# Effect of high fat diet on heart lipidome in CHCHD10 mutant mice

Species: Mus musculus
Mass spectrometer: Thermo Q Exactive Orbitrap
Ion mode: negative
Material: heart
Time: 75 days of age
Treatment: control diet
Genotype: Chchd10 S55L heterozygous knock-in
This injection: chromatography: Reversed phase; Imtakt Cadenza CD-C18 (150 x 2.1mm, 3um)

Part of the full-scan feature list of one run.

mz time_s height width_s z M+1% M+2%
839.5059 838 7.9e5 12 1 52 11
806.4979 845 2.5e6 13 1 51 14
745.5501 849 1.7e6 13 1 46 17
1010.5348 850 9.0e5 17 1 56 16
942.5472 851 3.6e6 16 1 57 19
864.5320 851 1.0e6 16 1 61 42
874.5601 852 4.2e7 14 1 55 16
891.5501 852 1.9e6 16 1 53 18
832.5135 855 2.2e6 17 - - -
857.5183 860 2.6e7 12 1 50 15
824.5447 863 2.0e6 14 1 51 -
925.5058 863 1.7e6 10 1 48 15
810.5080 866 9.3e5 12 1 54 18
883.5339 870 2.6e7 13 1 54 17
951.5215 870 1.9e6 14 1 55 18
821.5340 871 8.1e5 13 1 55 18
760.4921 873 4.6e6 13 1 48 14
669.4502 873 6.2e5 18 1 47 13
774.5290 875 1.8e6 14 1 49 14
782.4980 885 1.2e6 13 1 52 14
833.5187 886 7.1e6 13 1 48 14
900.5760 887 8.5e5 14 1 54 19
800.5447 888 5.0e6 17 1 50 13
918.5473 891 2.6e6 15 1 51 17
867.5500 891 1.3e6 15 1 39 -
850.5601 892 2.6e7 13 1 52 15
840.5316 892 7.0e5 14 1 54 44
859.5335 894 9.1e6 14 1 51 16
808.5134 894 1.2e6 16 1 51 -
876.5754 900 1.5e6 13 1 51 15
824.5448 901 2.4e6 14 1 51 -
786.5078 902 2.2e7 14 1 50 14
854.4952 902 2.0e6 13 1 55 16
769.5025 902 6.5e5 12 1 45 -
871.4853 905 6.3e5 14 1 51 17
790.5018 906 9.7e5 13 1 54 20
733.5503 907 1.4e6 13 1 47 11
758.4977 907 1.3e6 14 1 47 -
736.4922 914 3.0e6 12 1 45 13
962.5348 916 6.4e5 20 - - -
816.5322 919 9.3e5 16 1 60 46
826.5604 920 4.1e7 14 1 52 51
843.5499 920 1.5e6 16 1 52 17
894.5475 921 3.1e6 16 1 53 36
859.5337 923 4.3e6 13 1 48 15
760.4918 923 6.3e5 14 1 47 -
745.5025 929 1.3e7 12 1 45 14
813.4906 930 1.0e6 10 1 42 16
885.5498 931 4.5e6 13 1 50 15
763.5607 931 8.9e5 12 1 48 12
1195.7316 933 6.9e5 12 1 61 26
871.5341 936 3.1e6 13 1 53 15
771.5180 937 2.1e6 16 1 46 -
812.5230 938 7.7e5 12 1 50 15
1179.7366 940 3.1e6 12 1 64 28
712.4923 941 2.0e6 12 1 43 11
808.5136 942 7.1e5 15 1 52 -
753.5415 943 1.2e7 14 1 43 11
762.5077 943 8.1e6 12 1 46 13
830.4961 943 8.3e5 13 1 49 19
752.5356 944 8.0e5 13 - - -
902.5916 945 7.2e5 12 1 55 18
773.5334 947 1.1e7 14 1 47 11
944.5629 949 8.1e5 9 1 52 16
788.5203 950 6.6e5 13 1 65 -
736.4924 954 1.2e6 13 1 52 -
1205.7517 954 8.7e5 12 1 80 27
920.5551 956 8.4e5 20 - - -
850.5601 959 1.9e8 13 1 53 17
918.5474 959 4.3e6 20 1 51 -
840.5320 959 2.1e6 16 1 52 41
867.5499 959 2.1e6 22 1 56 -
790.5376 959 2.0e6 9 1 33 13
740.5461 962 2.2e7 12 1 42 11
739.5403 962 1.4e6 12 - - -
1546.1051 962 8.2e5 10 1 81 46
876.5754 966 2.0e7 16 1 55 17
859.5336 967 2.6e6 13 1 60 -
909.5495 969 1.7e7 12 1 56 20
738.5079 970 8.9e6 13 1 46 12
944.5628 971 9.0e5 14 1 52 -
885.5495 973 4.4e6 14 1 55 18
770.5127 974 9.7e6 13 1 50 15
712.4922 977 7.0e5 13 1 41 10
750.5286 980 4.9e6 12 1 44 13
815.5535 980 3.0e6 10 1 46 13
747.5658 981 5.2e7 12 1 45 12
764.5554 981 1.9e6 9 1 40 13
687.5397 981 1.5e6 10 1 40 8
737.5371 981 1.1e6 10 1 51 -
1450.1323 981 9.7e5 8 1 87 37
902.5916 984 6.3e5 13 1 66 16
1537.0947 985 2.6e6 7 1 95 54
856.5104 986 3.5e6 10 1 48 15
834.5288 987 1.6e8 13 1 54 17
873.5487 988 6.3e5 10 - - -
834.4628 989 7.8e5 9 1 47 -
744.4977 989 7.0e5 11 - - -
776.5446 992 1.1e7 13 1 47 12
782.6377 993 1.0e7 11 1 43 13
